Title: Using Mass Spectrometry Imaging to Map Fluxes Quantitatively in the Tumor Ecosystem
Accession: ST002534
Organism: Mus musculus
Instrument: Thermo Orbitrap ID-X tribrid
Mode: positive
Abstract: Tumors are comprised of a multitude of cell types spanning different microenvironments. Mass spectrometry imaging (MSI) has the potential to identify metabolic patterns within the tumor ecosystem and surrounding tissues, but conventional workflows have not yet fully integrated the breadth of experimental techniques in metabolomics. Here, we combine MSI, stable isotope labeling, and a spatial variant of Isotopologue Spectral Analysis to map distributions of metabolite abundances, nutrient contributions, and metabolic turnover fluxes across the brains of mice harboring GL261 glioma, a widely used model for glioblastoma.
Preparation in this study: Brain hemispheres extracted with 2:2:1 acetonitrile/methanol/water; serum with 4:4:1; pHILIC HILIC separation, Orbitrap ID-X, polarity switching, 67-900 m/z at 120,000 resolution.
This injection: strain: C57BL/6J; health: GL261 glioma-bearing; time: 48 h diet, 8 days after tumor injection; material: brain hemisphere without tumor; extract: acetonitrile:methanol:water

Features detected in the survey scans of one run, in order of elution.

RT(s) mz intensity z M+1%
610 184.073 5.1e3 - -
610 151.096 3.6e3 - -
610 204.089 2.6e3 - -
610 274.893 2.2e3 - -
610 189.123 2.1e3 - -
612 86.060 2.7e4 - -
612 138.091 2.1e4 - -
612 113.107 6.3e3 - -
612 123.100 6.3e3 - -
612 103.075 6.2e3 - -
612 99.055 5.0e3 - -
612 164.067 2.6e3 - -
612 156.102 2.2e3 - -
614 104.037 1.3e4 - -
614 103.087 5.5e3 - -
614 116.071 5.4e3 - -
614 116.143 5.4e3 - -
614 111.055 4.8e3 - -
614 163.133 4.5e3 - -
614 137.096 2.6e3 - -
614 97.065 2.6e3 - -
614 142.086 2.5e3 - -
616 112.051 1.1e4 - -
616 100.112 8.5e3 - -
616 102.055 4.5e3 - -
616 170.118 4.0e3 - -
616 152.092 3.9e3 - -
616 397.993 3.5e3 - -
616 471.885 3.4e3 - -
616 100.039 2.1e3 - -
618 115.087 1.0e4 - -
618 166.086 7.8e3 - -
618 131.162 2.2e3 - -
620 152.092 3.7e3 - -
620 154.123 3.4e3 - -
620 124.039 2.8e3 - -
620 742.818 2.7e3 - -
622 212.092 4.0e4 - -
622 236.934 9.8e3 - -
622 214.927 6.0e3 - -
622 246.177 2.7e3 - -
622 239.135 2.3e3 - -
622 590.800 2.2e3 - -
623 246.181 2.6e4 1 16
623 193.143 2.5e3 - -
625 130.159 1.4e4 - -
625 188.070 5.9e3 - -
625 123.080 5.0e3 - -
625 206.154 4.7e3 - -
625 86.096 4.6e3 - -
625 332.926 2.4e3 - -
627 146.980 5.5e4 - -
627 91.029 4.6e4 - -
627 114.066 4.2e4 - -
627 416.873 3.4e4 - -
627 80.049 1.9e4 - -
627 123.964 1.3e4 - -
627 166.086 9.1e3 - -
627 114.091 8.5e3 - -
627 100.076 8.0e3 - -
627 158.154 7.7e3 - -
627 161.128 7.6e3 - -
627 95.060 7.3e3 - -
627 83.060 7.2e3 - -
627 103.075 7.0e3 - -
627 116.070 6.6e3 - -
627 772.773 6.4e3 - -
627 72.081 6.2e3 - -
627 145.986 5.6e3 - -
627 116.143 5.4e3 - -
627 93.045 5.2e3 - -
627 99.055 4.9e3 - -
627 144.102 4.8e3 - -
627 113.071 4.1e3 - -
627 107.060 2.6e3 - -
627 454.829 2.4e3 - -
627 146.081 2.3e3 - -
627 244.190 2.2e3 - -
629 123.055 4.6e4 - -
629 127.073 3.6e4 - -
629 122.095 1.9e4 - -
629 81.044 1.3e4 - -
629 113.107 7.9e3 - -
629 255.097 7.5e3 - -
629 110.071 7.0e3 - -
629 137.070 6.3e3 - -
629 792.747 5.7e3 - -
629 163.133 4.1e3 - -
629 96.044 3.9e3 - -
629 202.924 3.9e3 - -
629 83.085 2.5e3 - -
629 128.953 2.4e3 - -
629 106.086 2.2e3 - -
629 134.071 2.1e3 - -
631 92.036 5.3e4 - -
631 236.934 8.2e3 - -
631 84.081 3.0e3 - -
631 202.177 2.4e3 - -
633 131.118 7.2e3 - -
633 132.102 4.2e3 - -
633 170.117 4.0e3 - -
633 120.066 2.5e3 - -
635 100.112 3.7e4 1 8
635 161.128 2.0e4 - -
635 132.077 1.8e4 - -
635 104.107 1.4e4 - -
635 144.102 9.9e3 - -
635 88.076 6.3e3 - -
635 116.143 4.3e3 - -
635 161.165 3.3e3 - -
635 273.917 2.4e3 - -
637 145.134 1.4e4 - -
637 190.107 8.5e3 - -
637 114.091 8.2e3 - -
637 72.081 7.1e3 - -
637 139.123 6.9e3 - -
637 123.080 5.3e3 - -
637 130.050 5.0e3 - -
637 91.054 4.1e3 - -
637 129.066 3.0e3 - -
639 91.029 5.0e4 - -
639 123.055 4.6e4 - -
639 178.975 1.3e4 - -
639 121.086 1.1e4 - -
639 115.087 9.8e3 - -
639 89.060 7.2e3 - -
639 123.100 6.5e3 - -
639 236.934 6.4e3 - -
639 103.956 6.2e3 - -
639 137.060 5.8e3 - -
639 118.065 4.4e3 - -
639 213.073 4.4e3 - -
639 164.067 3.3e3 - -
639 105.055 3.3e3 - -
639 144.065 3.2e3 - -
639 114.055 2.9e3 - -
639 234.077 2.5e3 - -
639 139.095 2.4e3 - -
641 137.071 3.4e4 1 8
641 177.975 1.2e4 - -
641 111.055 5.1e3 - -
641 154.086 4.0e3 - -
641 456.909 3.1e3 - -
641 128.082 2.9e3 - -
641 200.128 2.3e3 - -
641 375.921 2.2e3 - -
641 596.851 2.1e3 - -
641 107.070 2.1e3 - -
643 152.071 1.0e4 - -
643 131.118 7.8e3 - -
643 163.133 5.3e3 - -
643 145.986 5.0e3 - -
643 139.018 4.7e3 - -
643 111.092 4.3e3 - -
643 126.055 4.0e3 - -
643 530.903 2.5e3 - -
643 258.978 2.3e3 - -
643 588.838 2.1e3 - -
645 317.015 3.1e3 - -
645 75.100 2.7e3 - -
645 133.063 2.6e3 - -
645 111.080 2.2e3 - -
645 290.269 2.1e3 - -
647 115.087 1.1e4 - -
647 206.154 3.9e3 - -
649 81.045 5.4e4 - -
649 137.060 2.0e4 - -
649 91.054 1.0e4 - -
649 116.071 6.7e3 - -
649 132.102 5.9e3 - -
649 106.053 3.1e3 - -
649 436.847 2.2e3 - -
649 112.087 2.2e3 - -
649 214.253 2.2e3 - -
649 189.123 2.1e3 - -
651 146.980 5.6e4 - -
651 352.928 3.8e4 - -
651 139.123 8.5e3 - -
651 158.154 7.8e3 - -
651 89.060 6.9e3 - -
651 86.060 6.1e3 - -
651 236.934 6.0e3 - -
651 494.851 5.8e3 - -
651 157.028 5.3e3 - -
651 374.910 5.1e3 - -
651 114.055 3.0e3 - -
651 416.864 2.3e3 - -
653 104.037 1.2e4 - -
653 154.086 1.1e4 - -
653 83.060 7.2e3 - -
655 170.117 5.0e3 - -
655 143.082 2.6e3 - -
657 193.998 4.4e4 - -
657 114.091 8.4e3 - -
657 93.040 7.8e3 - -
657 113.107 6.6e3 - -
657 88.076 6.4e3 - -
657 156.077 6.2e3 - -
657 148.060 5.1e3 - -
657 141.051 4.8e3 - -
657 572.850 3.3e3 - -
657 214.144 2.5e3 - -
659 130.086 1.2e4 - -
659 132.077 9.0e3 - -
659 72.081 6.4e3 - -
659 103.075 6.2e3 - -
659 132.102 5.5e3 - -
659 191.091 5.3e3 - -
659 150.055 5.2e3 - -
659 110.071 5.1e3 - -
659 84.044 4.2e3 - -
659 125.071 3.5e3 - -
659 139.050 3.3e3 - -
659 100.024 2.5e3 - -
659 460.837 2.4e3 - -
659 551.885 2.3e3 - -
661 152.071 2.7e4 - -
661 130.159 1.5e4 - -
661 123.964 1.3e4 - -
661 91.054 1.2e4 - -
661 115.087 1.1e4 - -
661 100.076 6.9e3 - -
661 131.118 5.9e3 - -
661 99.055 4.8e3 - -
661 162.009 4.1e3 - -
661 193.133 3.1e3 - -
661 160.097 2.4e3 - -
661 575.828 2.1e3 - -
663 147.113 4.0e4 - -
663 130.086 1.8e4 - -
663 154.086 1.5e4 - -
663 158.154 8.4e3 - -
663 499.041 5.8e3 - -
663 199.180 4.2e3 - -
663 120.081 3.5e3 - -
663 345.059 3.3e3 - -
663 521.023 3.2e3 - -
663 279.959 2.6e3 - -
663 142.086 2.2e3 - -
664 137.060 3.7e4 1 8
664 84.081 1.1e4 - -
664 130.109 1.0e4 - -
664 156.077 7.8e3 - -
664 147.111 5.9e3 - -
664 170.118 4.6e3 - -
664 696.987 3.3e3 - -
664 323.077 2.3e3 - -
664 182.117 2.1e3 - -
666 212.092 4.5e4 - -
666 236.934 7.0e3 - -
666 93.045 3.6e3 - -
666 239.135 2.2e3 - -
668 112.051 1.1e4 - -
668 130.109 1.0e4 - -
668 123.100 6.1e3 - -
668 116.071 5.4e3 - -
668 137.046 3.6e3 - -
670 102.128 3.9e4 - -
670 115.087 1.1e4 - -
670 105.045 9.2e3 - -
670 93.040 6.8e3 - -
670 100.112 4.8e3 - -
670 98.060 2.6e3 - -
670 90.021 2.6e3 - -
672 145.986 4.9e3 - -
672 118.065 4.1e3 - -
672 118.086 2.9e3 - -
672 124.039 2.8e3 - -
672 124.076 2.7e3 - -
674 146.980 5.5e4 - -
674 163.133 4.3e3 - -
674 97.991 3.7e3 - -
674 222.029 3.4e3 - -
676 175.118 1.2e4 - -
676 121.086 1.1e4 - -
676 634.794 7.2e3 - -
676 75.100 3.5e3 - -
676 151.087 2.4e3 - -
676 608.803 2.3e3 - -
678 79.042 4.9e4 - -
678 89.060 6.3e3 - -
678 116.002 5.3e3 - -
678 132.102 4.6e3 - -
678 111.055 4.4e3 - -
678 125.107 3.3e3 - -
678 74.060 2.9e3 - -
678 107.060 2.5e3 - -
678 134.081 2.3e3 - -
680 212.092 3.6e4 - -
680 136.062 2.5e4 - -
680 80.049 1.3e4 - -
680 454.858 8.8e3 - -
680 83.060 7.1e3 - -
680 103.956 5.9e3 - -
680 188.070 5.9e3 - -
680 130.050 5.2e3 - -
680 139.018 4.4e3 - -
680 116.143 4.3e3 - -
680 110.071 4.2e3 - -
680 138.066 3.1e3 - -
680 147.984 2.9e3 - -
680 196.133 2.6e3 - -
680 590.801 2.5e3 - -
680 258.978 2.3e3 - -
682 87.044 1.0e4 - -
682 132.077 9.2e3 - -
682 93.045 4.6e3 - -
682 171.149 3.8e3 - -
682 238.935 3.2e3 - -
682 167.154 2.6e3 - -
682 111.080 2.4e3 - -
682 217.998 2.3e3 - -
682 277.926 2.2e3 - -
684 138.091 2.2e4 - -
684 116.071 7.2e3 - -
684 86.060 6.5e3 - -
684 72.081 5.4e3 - -
684 354.908 4.5e3 - -
684 86.096 4.2e3 - -
684 390.891 3.3e3 - -
684 128.082 3.1e3 - -
684 152.057 2.8e3 - -
684 180.102 2.6e3 - -
684 70.065 2.5e3 - -
684 127.050 2.4e3 - -
686 131.118 8.4e3 - -
686 99.055 4.8e3 - -
686 202.924 3.8e3 - -
686 158.092 3.7e3 - -
686 110.060 3.5e3 - -
686 147.076 3.1e3 - -
686 244.191 2.6e3 - -
688 212.092 3.5e4 - -
688 122.095 1.5e4 - -
688 139.123 9.7e3 - -
688 123.100 7.3e3 - -
688 151.061 4.2e3 - -
688 130.086 3.9e3 - -
690 92.036 2.8e4 - -
690 206.154 5.0e3 - -
690 89.060 5.0e3 - -
690 195.123 4.2e3 - -
690 125.071 4.0e3 - -
690 176.116 2.9e3 - -
690 290.269 2.6e3 - -
690 193.143 2.6e3 - -
692 178.975 1.2e4 - -
692 113.107 7.3e3 - -
692 100.076 5.9e3 - -
692 111.092 5.2e3 - -
692 476.840 4.2e3 - -
692 575.828 2.8e3 - -
692 172.097 2.1e3 - -
694 80.049 1.1e4 - -
694 103.956 5.4e3 - -
694 147.113 3.6e3 - -
694 552.885 2.6e3 - -
696 88.076 6.3e3 - -
696 86.060 5.6e3 - -
696 124.087 2.7e3 - -
696 228.196 2.1e3 - -
698 79.042 4.2e4 - -
698 212.092 3.1e4 - -
698 173.477 1.0e4 - -
698 105.045 9.7e3 - -
698 145.985 6.0e3 - -
698 103.075 5.8e3 - -
698 160.075 5.2e3 - -
698 82.048 2.3e3 - -
700 91.029 3.5e4 - -
700 83.060 7.7e3 - -
700 72.081 5.8e3 - -
700 93.045 4.1e3 - -
700 141.051 4.1e3 - -
700 151.097 3.8e3 - -
700 125.071 3.7e3 - -
700 111.055 3.5e3 - -
700 588.826 2.1e3 - -
702 195.123 5.0e3 - -
702 90.055 3.7e3 - -
702 374.894 2.5e3 - -
702 332.926 2.3e3 - -
702 280.993 2.3e3 - -
704 87.044 8.5e3 - -
704 139.018 4.4e3 - -
704 202.967 2.4e3 - -
705 91.029 3.7e4 - -
705 160.076 1.1e4 - -
705 162.009 7.5e3 - -
705 152.082 2.9e3 - -
707 81.045 4.4e4 - -
707 104.037 8.9e3 - -
707 111.092 5.8e3 - -
707 95.060 5.1e3 - -
707 91.054 4.3e3 - -
707 164.007 3.9e3 - -
707 163.133 3.9e3 - -
707 84.044 3.9e3 - -
707 86.096 3.6e3 - -
707 588.837 3.0e3 - -
